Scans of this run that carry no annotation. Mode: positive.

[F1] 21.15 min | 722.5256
strong at m/z 60.0808.
weak at m/z 61.0848, 226.9503, 273.1801, 423.2294, 473.3379, 525.2584, 545.4440, 568.0821, 651.6951.

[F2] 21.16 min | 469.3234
strong at m/z 469.3185.
medium at m/z 71.0859, 129.9846, 186.8889, 200.8643, 275.1565, 283.0907, 335.1468, 401.2569, 438.3531.

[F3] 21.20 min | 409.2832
strong at m/z 69.0706, 80.9455, 81.0674, 90.9750, 93.0662, 206.1453, 215.1275, 257.1852, 284.2464.
medium at m/z 85.9966.

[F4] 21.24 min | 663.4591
strong at m/z 663.4630.
medium at m/z 495.2645, 551.3234, 607.3873.
weak at m/z 85.0981, 419.1023, 494.0346, 608.3940, 629.3969, 630.1343.

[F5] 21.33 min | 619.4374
strong at m/z 619.4388.
weak at m/z 73.0271, 98.9186, 128.1423, 184.0729, 280.8917, 454.2945, 485.1385, 585.3761, 585.8739.

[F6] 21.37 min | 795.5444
strong at m/z 795.5444.
medium at m/z 184.0761.
weak at m/z 117.0920, 185.0808, 234.0304, 278.1794, 295.2336, 417.2198, 654.5547, 749.5546.

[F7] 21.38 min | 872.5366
strong at m/z 804.5483, 805.5543.
medium at m/z 146.9793, 621.4806, 745.4722, 806.5571, 872.5352.
weak at m/z 109.0984, 746.4721, 752.4868.

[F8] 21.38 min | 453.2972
strong at m/z 453.3007.
medium at m/z 90.0608, 95.0839, 146.9080, 274.7543, 274.7967, 318.7870, 437.4113.
weak at m/z 409.7833, 413.2592.

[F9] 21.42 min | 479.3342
strong at m/z 479.3324.
medium at m/z 71.0836, 89.0598, 90.9747, 133.0843, 216.9191, 441.2972.
weak at m/z 123.1137, 323.1749, 365.2564.

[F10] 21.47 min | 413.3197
strong at m/z 413.3228.
medium at m/z 90.9775, 129.9865, 142.9356, 301.1430, 339.2489.
weak at m/z 119.0871, 189.0121, 300.8913, 339.2781.

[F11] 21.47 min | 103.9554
strong at m/z 77.0389.
medium at m/z 60.2995, 80.8082, 102.2322.
weak at m/z 60.1154, 60.7075, 77.0806.

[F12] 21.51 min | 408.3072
strong at m/z 81.0185, 94.0266, 250.1784.
medium at m/z 67.0021, 90.9748, 95.0323, 122.0573, 136.0712, 178.1205, 343.1879.

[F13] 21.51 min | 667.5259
strong at m/z 667.5244.
medium at m/z 90.9751, 145.0368, 167.0676.
weak at m/z 139.0712, 252.1259, 387.2109, 502.2398, 579.4266, 640.2247.

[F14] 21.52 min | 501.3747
strong at m/z 501.3741.
weak at m/z 90.9770, 148.1158, 225.1090, 347.1859, 361.2678, 395.0142, 427.2978, 469.3347, 479.7945.

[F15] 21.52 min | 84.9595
strong at m/z 66.5363, 82.7716.

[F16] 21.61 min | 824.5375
strong at m/z 756.5486, 757.5505.
medium at m/z 257.1050, 550.3796, 691.0563, 697.4641, 751.5411, 757.6276, 758.5547, 824.5309.

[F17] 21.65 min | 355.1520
strong at m/z 71.0853, 90.9755, 220.9321, 249.1072, 355.1488.
medium at m/z 142.9381, 152.9445, 221.1113, 222.8011, 353.3898.

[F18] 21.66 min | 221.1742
strong at m/z 81.0188, 96.0268, 119.0854, 150.0262.
medium at m/z 81.0557, 95.0883, 123.8449, 142.0791, 144.1137, 155.1664.

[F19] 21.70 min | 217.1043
strong at m/z 80.9465, 158.1553, 217.1057.
medium at m/z 80.9737, 82.9459, 89.0795, 99.0779, 111.0429, 134.0968, 143.0827.

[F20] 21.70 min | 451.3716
strong at m/z 85.1010, 85.9966, 190.8698, 226.2162, 289.1380, 297.1997, 316.7957, 318.7924, 412.1191, 451.3736.

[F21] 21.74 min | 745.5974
strong at m/z 745.5897.
medium at m/z 83.0837, 226.2584, 604.5323, 605.5410, 678.9480, 731.2347.
weak at m/z 181.0864, 197.0897, 535.4688.

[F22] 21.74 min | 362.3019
strong at m/z 89.0587, 90.9756, 158.9632.
medium at m/z 71.0867, 97.0992, 126.0542, 222.0939, 362.3007.
weak at m/z 307.6686, 333.3138.

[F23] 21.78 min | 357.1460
strong at m/z 357.1479.
medium at m/z 90.9755, 91.1134, 104.9909, 116.0536, 185.0922.
weak at m/z 91.0429, 120.0007, 141.9228, 264.9615.

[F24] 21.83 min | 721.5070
strong at m/z 721.5067.
medium at m/z 60.0808, 664.4648.
weak at m/z 60.0564, 226.9495, 302.1747, 449.2780, 647.5175, 681.4147, 686.1434.

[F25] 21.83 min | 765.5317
strong at m/z 765.5305.
weak at m/z 164.0050, 173.0917, 425.1303, 449.3602, 551.3502, 609.3190, 629.0970, 685.1954, 709.4313.

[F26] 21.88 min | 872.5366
strong at m/z 804.5497, 805.5539.
medium at m/z 77.0360, 162.9542, 176.1341, 621.4723, 745.4677, 806.5580, 807.5524, 872.5424.

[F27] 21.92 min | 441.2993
strong at m/z 441.2965.
medium at m/z 89.0570, 107.0862, 297.1046, 315.1573, 359.1522, 411.1547.
weak at m/z 101.0581, 135.0791, 375.1122.

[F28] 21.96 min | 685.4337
strong at m/z 685.4337.
medium at m/z 416.7730, 619.5253.
weak at m/z 233.1138, 326.8989, 327.9278, 368.3309, 431.1361, 505.9085, 669.5402.

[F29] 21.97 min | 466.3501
strong at m/z 466.3494.
medium at m/z 76.9988, 89.0584, 90.9752, 97.1016, 111.0409, 123.0388, 177.9207, 251.1219, 394.3059.

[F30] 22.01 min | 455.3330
strong at m/z 455.3329.
medium at m/z 197.0721.
weak at m/z 73.0628, 192.9376, 219.8668, 247.2190, 270.1680, 307.2625, 321.8022, 425.1366.

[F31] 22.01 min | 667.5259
strong at m/z 667.5286.
medium at m/z 74.0961, 101.0969, 269.1885, 611.9030.
weak at m/z 252.1576, 327.2010, 377.2367, 389.3264, 629.3432.

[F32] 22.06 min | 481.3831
strong at m/z 85.0993, 95.0826, 133.0862, 191.1374, 220.8613, 227.2008, 295.1465, 434.0985, 441.2951, 450.3438.

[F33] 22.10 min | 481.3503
strong at m/z 481.3483.
weak at m/z 60.0811, 90.9772, 97.0995, 149.0410, 288.9195, 335.1855, 377.9174, 427.2452, 441.2943.

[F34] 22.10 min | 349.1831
strong at m/z 349.1815.
medium at m/z 151.0953, 178.1109, 190.9793, 194.1130, 198.1487, 233.1491, 319.2222.
weak at m/z 252.0578, 308.7725.

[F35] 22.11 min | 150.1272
strong at m/z 70.0639, 70.9797, 135.1033, 150.1257.
medium at m/z 68.9813, 134.0931, 136.1005, 136.1340.
weak at m/z 70.0918, 135.1704.

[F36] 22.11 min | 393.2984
strong at m/z 136.1193, 327.2249, 393.2927.
medium at m/z 130.0878, 181.0490, 264.1397, 264.9852, 281.1012, 311.1454, 335.2925.

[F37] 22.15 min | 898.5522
strong at m/z 830.5627, 831.5672, 898.5483.
medium at m/z 286.2312, 426.2115, 626.5354, 629.0884, 647.4951, 771.4899, 832.5724.

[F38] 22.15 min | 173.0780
strong at m/z 92.9038, 94.0624, 146.0816.
medium at m/z 92.9227, 103.9534, 146.1183, 160.1107.
weak at m/z 146.1348.

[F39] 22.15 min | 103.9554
strong at m/z 66.0461, 79.1104.
medium at m/z 79.1283.

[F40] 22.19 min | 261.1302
strong at m/z 261.1295.
weak at m/z 145.8214.

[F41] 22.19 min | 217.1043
strong at m/z 69.0333, 217.1024.
medium at m/z 70.0652, 80.9470, 123.0997.
weak at m/z 70.1023, 84.1181, 123.1233, 134.0327.

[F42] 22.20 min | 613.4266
strong at m/z 613.4286.
medium at m/z 309.2738.
weak at m/z 87.0430, 216.9196, 307.1833, 327.2519, 452.7090, 499.3563, 539.3560, 546.7230.

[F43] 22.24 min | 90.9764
strong at m/z 67.8338, 81.4484.

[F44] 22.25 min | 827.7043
strong at m/z 771.4894, 827.7050.
medium at m/z 86.0972, 146.9783, 163.0706, 594.3275, 625.3920, 647.5008, 735.8895, 771.6644.

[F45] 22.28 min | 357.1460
strong at m/z 73.0633, 90.9761, 95.0863, 357.1469.
medium at m/z 80.9470, 88.0183, 237.0607, 254.2459, 271.1438, 289.1464.

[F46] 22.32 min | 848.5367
strong at m/z 780.5468, 781.5484, 782.5602.
medium at m/z 164.9504, 221.1161, 577.5167, 783.5692, 789.4754, 804.8558, 848.5424.

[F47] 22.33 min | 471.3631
strong at m/z 471.3636.
medium at m/z 200.9507, 207.1006, 208.1027, 294.2239.
weak at m/z 97.0989, 123.0416, 147.0798, 200.0576, 203.1410.

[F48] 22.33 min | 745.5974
strong at m/z 745.5992.
medium at m/z 226.9502, 247.1291, 283.2574, 381.2592, 674.5753, 717.3641, 729.6140.
weak at m/z 454.3579, 715.6415.

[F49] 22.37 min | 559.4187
strong at m/z 559.4166.
medium at m/z 90.9759, 288.9210, 356.9052, 425.1299, 493.3441.
weak at m/z 148.0829, 195.1160, 357.1433, 525.3573.

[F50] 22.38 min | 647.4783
strong at m/z 647.4780.
medium at m/z 87.0439, 90.9771, 220.9332, 288.9192, 312.2038, 430.2094, 446.8018, 491.3646, 575.4229.

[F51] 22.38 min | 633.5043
strong at m/z 226.9499, 633.5037.
medium at m/z 151.1475, 283.2595, 317.1692, 362.9214, 377.2618, 430.9117, 468.4069, 617.8884.

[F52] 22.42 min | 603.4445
strong at m/z 603.4455.
medium at m/z 90.9768, 178.1133, 377.2628.
weak at m/z 83.0836, 185.1160, 312.2958, 405.2880, 411.3037, 572.0195.

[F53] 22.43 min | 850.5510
strong at m/z 782.5639, 783.5664, 850.5573.
medium at m/z 146.9796, 226.9482, 444.8603, 723.4874, 784.5746, 784.6554, 785.5765.

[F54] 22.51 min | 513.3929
strong at m/z 90.9747, 129.9869, 158.9604, 233.1492, 345.2416, 361.1742, 429.2953, 443.3423, 482.3648, 495.3731.

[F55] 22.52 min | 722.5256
strong at m/z 60.0809.
medium at m/z 61.0840.
weak at m/z 137.0193, 181.0811, 226.9471, 245.9646, 249.0658, 323.1829, 530.8725, 535.5159.

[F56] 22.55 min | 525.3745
strong at m/z 525.3729.
medium at m/z 133.0849, 134.0302, 141.0763, 265.1382, 309.2002, 310.2034, 328.2420, 369.2234, 439.8015.

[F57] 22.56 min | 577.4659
strong at m/z 60.0800, 68.9931, 97.0275, 132.9847, 324.2801, 337.1745, 341.2722, 367.2563, 394.7487, 411.3475.

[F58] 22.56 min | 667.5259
strong at m/z 667.5269.
medium at m/z 95.0491, 133.9819, 261.1076, 293.1747, 387.2271, 523.1528, 539.0055, 600.1404.
weak at m/z 335.1427.

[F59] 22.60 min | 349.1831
strong at m/z 349.1821.
medium at m/z 75.0427, 90.9753, 183.0993.
weak at m/z 75.0707, 122.1213, 136.0574, 136.9286, 146.9108, 267.7370.

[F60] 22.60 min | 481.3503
strong at m/z 481.3483.
medium at m/z 95.0472, 109.1026, 267.1065, 408.2914, 416.2048, 426.2370.
weak at m/z 199.0923, 365.2767, 377.1466.

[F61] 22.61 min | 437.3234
strong at m/z 437.3212.
medium at m/z 71.0850, 113.0651, 124.0132, 263.1577, 271.1552, 322.2124, 371.1998, 398.1497, 399.1777.

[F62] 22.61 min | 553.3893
strong at m/z 313.1796, 553.3818.
medium at m/z 123.0400, 133.0846, 263.1970, 308.2945, 314.1858, 350.8907, 409.2912, 485.8388.

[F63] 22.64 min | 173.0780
strong at m/z 92.9019, 100.4468, 146.0832.
medium at m/z 93.4016, 135.4496, 146.1312, 147.5444.

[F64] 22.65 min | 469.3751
strong at m/z 82.9437, 90.9764, 106.0496, 129.0531, 145.0874, 222.9143, 239.1183, 248.8793, 436.1255, 445.2640.

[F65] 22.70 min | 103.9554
strong at m/z 64.9765, 65.0395, 65.0507.
medium at m/z 64.9840, 65.0608.
weak at m/z 65.0756.

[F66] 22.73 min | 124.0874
strong at m/z 83.0650, 84.9586.
medium at m/z 74.9363, 85.0373, 96.9374, 98.9588, 107.1016.
weak at m/z 83.1041, 85.0003, 96.9649.

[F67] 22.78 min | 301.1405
strong at m/z 84.9578, 90.9760, 114.9194, 135.0051, 160.9892, 181.2239, 192.9116, 242.1172, 244.0604.
medium at m/z 65.0346.

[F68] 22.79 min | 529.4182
strong at m/z 529.4213.
medium at m/z 266.1363, 330.0493, 345.2109, 397.0622, 402.8279, 449.9803, 456.2641, 492.1400, 493.2810.

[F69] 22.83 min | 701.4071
strong at m/z 673.9899, 701.4135.
medium at m/z 147.0765, 315.1248, 330.9116, 441.0359, 472.3062, 546.0763, 621.4373, 663.9323.

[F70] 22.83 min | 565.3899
strong at m/z 64.9765, 117.0907, 133.0819, 181.1143, 278.0745, 307.0245, 312.9245, 350.8932, 500.7543, 534.8365.

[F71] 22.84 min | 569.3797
strong at m/z 60.0797, 95.0826, 144.0754, 296.8914, 325.9619, 443.2732.
medium at m/z 339.1719, 395.2255, 516.3698, 558.9557.

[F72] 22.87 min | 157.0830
strong at m/z 63.0018, 72.9847, 74.9296, 76.9268.
medium at m/z 74.9546, 88.0122, 104.0063, 116.9762.
weak at m/z 74.9663, 108.0462.

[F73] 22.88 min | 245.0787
strong at m/z 84.9591.
medium at m/z 130.8867, 180.8991, 215.0874.
weak at m/z 85.0052.

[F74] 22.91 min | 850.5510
strong at m/z 782.5646, 783.5656.
medium at m/z 90.9757, 516.7429, 597.5827, 739.5497, 784.5706, 785.5763, 807.6291, 850.5460.

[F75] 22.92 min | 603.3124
strong at m/z 603.3123.
medium at m/z 156.9450, 262.9200, 266.2535, 428.8466, 468.8221, 496.7254, 502.2908, 566.2963, 571.4008.

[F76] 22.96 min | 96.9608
strong at m/z 68.9644, 72.9357.
medium at m/z 62.2021, 69.0050, 73.3009.

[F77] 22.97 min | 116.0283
strong at m/z 72.9854, 75.0013.
medium at m/z 92.0255.
weak at m/z 73.0309, 75.0487, 92.0448.

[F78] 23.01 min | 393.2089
strong at m/z 80.9474, 84.9579, 344.7766, 393.2125.
medium at m/z 102.0521, 123.1148, 193.0355, 206.8880, 242.8411, 249.2477.

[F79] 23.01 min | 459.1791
strong at m/z 98.9171, 351.8203, 366.8100, 395.1895, 402.0921, 428.7728.
medium at m/z 178.7929, 215.0335, 270.8884, 331.8655.

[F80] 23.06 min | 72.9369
strong at m/z 70.9797.

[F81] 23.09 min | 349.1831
strong at m/z 129.1029, 136.0612, 349.1814.
medium at m/z 84.9571, 133.9397, 223.8299.
weak at m/z 129.1357, 179.1670, 219.9301, 269.8555.

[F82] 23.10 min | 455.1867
strong at m/z 102.0910, 185.8307, 263.9402, 343.8043, 384.7869, 417.7947, 455.1933.
medium at m/z 133.9852, 351.7541, 425.0409.

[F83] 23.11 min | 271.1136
strong at m/z 71.0837, 97.9689, 125.0353, 172.9332, 180.9323, 193.9100, 195.8507, 232.0809, 271.1147.
medium at m/z 210.8956.

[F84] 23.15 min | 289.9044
strong at m/z 152.8723, 160.1289, 172.8599, 174.8779, 189.8828, 191.8788, 194.8747, 200.8799, 212.0805.
medium at m/z 187.8944.

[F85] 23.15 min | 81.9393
strong at m/z 81.9368.

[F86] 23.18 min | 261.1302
strong at m/z 261.1318.
medium at m/z 83.9286, 96.9588, 151.9196, 157.8942, 172.8714, 181.9318, 191.8576, 210.9824, 230.8921.

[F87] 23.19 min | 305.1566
strong at m/z 305.1552.
medium at m/z 123.1260, 159.8745, 203.8653, 204.8332, 233.8787, 267.7535.
weak at m/z 195.1091, 212.8557, 287.3415.

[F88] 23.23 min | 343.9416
strong at m/z 88.9511, 135.0294, 136.0598, 178.0701, 218.0645, 341.2545.
medium at m/z 158.0177, 164.8772, 224.8810, 266.8837.

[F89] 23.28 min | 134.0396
strong at m/z 60.9851, 68.0076, 75.0021, 80.0508, 88.0144, 96.9600, 104.0061, 109.0479, 119.0354.
medium at m/z 105.9518.

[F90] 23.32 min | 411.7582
strong at m/z 279.7589, 303.7848, 305.7635, 308.2527, 360.7382, 366.7573.
medium at m/z 136.0579, 301.1381, 308.2975, 344.2549.

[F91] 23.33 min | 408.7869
strong at m/z 60.0444, 84.9602, 136.0589, 156.0050, 246.8277, 248.0748, 301.7863, 337.7606, 349.7538, 373.7710.

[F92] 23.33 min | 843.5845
strong at m/z 728.5717, 754.6808, 760.5779.
medium at m/z 254.1102, 410.2981, 651.8770, 659.9586, 781.5072, 801.3517, 840.0823.

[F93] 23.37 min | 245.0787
strong at m/z 83.0477, 129.8797, 136.0645, 168.8660, 172.9357, 185.8876, 188.9041, 204.8547, 212.0533, 226.9044.

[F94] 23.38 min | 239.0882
strong at m/z 68.0243, 85.0640, 96.9347, 135.8696, 136.0739, 137.8661, 149.0217, 163.9124, 182.0433, 209.8518.

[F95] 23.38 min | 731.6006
strong at m/z 97.0274, 211.1646, 248.0737, 551.7513, 605.7057, 676.8852.
medium at m/z 360.2196, 505.3767, 596.0975, 716.5996.

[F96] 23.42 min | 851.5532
strong at m/z 736.1168, 764.3937, 776.5082, 781.0906, 781.4669, 786.5981, 790.2374, 798.2279, 798.6096, 836.5780.

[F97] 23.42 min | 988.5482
strong at m/z 60.0427, 61.0384, 97.0275, 98.0299, 939.1795.
medium at m/z 248.2370, 309.2640, 906.9174, 927.4138, 930.3834.

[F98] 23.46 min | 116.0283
strong at m/z 72.9353, 74.9999, 75.0125.
medium at m/z 70.0635, 86.9894, 88.9806, 94.9242.
weak at m/z 72.9847, 75.0567.

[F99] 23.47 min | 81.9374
strong at m/z 81.9374.
medium at m/z 67.9341.

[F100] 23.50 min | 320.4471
strong at m/z 90.9766, 137.0598, 141.9555, 148.0604, 177.0615, 201.8843, 206.0626, 238.7558, 274.7537, 275.8473.

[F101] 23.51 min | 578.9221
strong at m/z 84.9596, 136.0637, 248.0759, 407.8492, 408.9321, 455.1568.
medium at m/z 152.0535, 463.9352, 505.9405, 526.7188.

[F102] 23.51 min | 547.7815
strong at m/z 136.0606, 221.0834, 378.8963, 412.8583, 432.7130, 480.6922, 488.4373, 501.0239, 503.7330, 531.9652.

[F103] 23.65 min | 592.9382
strong at m/z 136.0621, 560.9155.
medium at m/z 248.0777, 407.8476, 467.7062, 468.1189, 491.8796, 552.3695, 553.7617, 574.6539.

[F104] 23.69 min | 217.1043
strong at m/z 96.9598, 114.9682, 135.8648, 172.9314, 173.8602.
medium at m/z 112.8656, 137.1752, 147.9242, 173.8839, 200.9326.

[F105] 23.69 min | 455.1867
strong at m/z 113.0348, 220.0791, 337.7874, 354.8395, 363.8297, 374.7907, 387.7259, 396.7314, 398.7184, 455.1805.

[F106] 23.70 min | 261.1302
strong at m/z 133.0997, 151.9221, 157.8939, 196.8785.
medium at m/z 94.9629, 96.9599, 111.8883, 129.1450, 156.8875, 232.8669.

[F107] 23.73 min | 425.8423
strong at m/z 136.0619, 307.2546, 348.0620.
medium at m/z 177.0656, 326.7963, 348.2616, 350.7529, 364.8431, 367.7957, 378.2289.

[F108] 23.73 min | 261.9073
strong at m/z 84.0420, 84.9599, 123.8921, 129.8786, 136.0597, 149.9081, 157.8743, 171.0554, 199.9961.
medium at m/z 128.8709.

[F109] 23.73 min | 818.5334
strong at m/z 735.1233, 736.5297, 739.6892, 741.6055, 756.4822, 782.6404, 803.4337, 816.7567.
medium at m/z 121.0356, 718.7245.

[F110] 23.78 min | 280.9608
strong at m/z 74.9375, 84.9587, 136.0586, 137.0642, 142.9631, 177.0643.
medium at m/z 148.0598, 172.8614, 232.8617, 233.1698.

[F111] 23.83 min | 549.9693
strong at m/z 136.0613, 279.9045, 435.1709, 435.3663, 515.0790, 522.7477, 531.9490.
medium at m/z 150.8796, 437.3068, 507.1458.

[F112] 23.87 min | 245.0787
strong at m/z 98.9268, 112.0749, 113.9610, 115.9622, 135.0371, 170.8653, 201.8854, 209.8719, 229.8728.
medium at m/z 120.9592.

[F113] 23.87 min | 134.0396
strong at m/z 75.0006, 118.9203, 119.0342.
medium at m/z 60.9856, 62.9890, 92.9017, 116.0270, 119.0542.
weak at m/z 118.9755, 122.8349.

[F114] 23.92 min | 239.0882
strong at m/z 136.0594, 136.9017, 151.8929, 170.8643, 193.9257, 198.9315, 208.8644.
medium at m/z 97.9654, 149.9048, 239.0865.

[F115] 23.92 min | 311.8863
strong at m/z 63.9254, 136.0615, 178.8682, 199.1567, 210.8775, 225.8868.
medium at m/z 165.0968, 176.8646, 270.1221, 304.3708.

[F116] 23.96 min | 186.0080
strong at m/z 96.9606.
medium at m/z 71.9505, 73.9450, 84.9585, 85.9434, 86.9770, 97.9593, 124.9667, 145.9096, 149.9070.

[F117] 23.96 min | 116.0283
strong at m/z 60.9849, 70.0639, 71.9290, 72.9354, 73.9369.
medium at m/z 65.0379, 72.9564, 73.9789.
weak at m/z 61.0299.

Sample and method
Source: Homo sapiens
Mass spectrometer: 6540 Q-TOF LC/MS
Study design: Human MAIT cells from healthy donors were stimulated for 16 h with cytokines (IL-12/IL-18), anti-CD3/CD28 antibodies or both, and compared with unstimulated cells. The study asks how TCR-dependent and TCR-independent stimulation change the intracellular metabolome.
Treatment: IL-12/IL-18 plus anti-CD3/CD28
Time: 16 h
Material: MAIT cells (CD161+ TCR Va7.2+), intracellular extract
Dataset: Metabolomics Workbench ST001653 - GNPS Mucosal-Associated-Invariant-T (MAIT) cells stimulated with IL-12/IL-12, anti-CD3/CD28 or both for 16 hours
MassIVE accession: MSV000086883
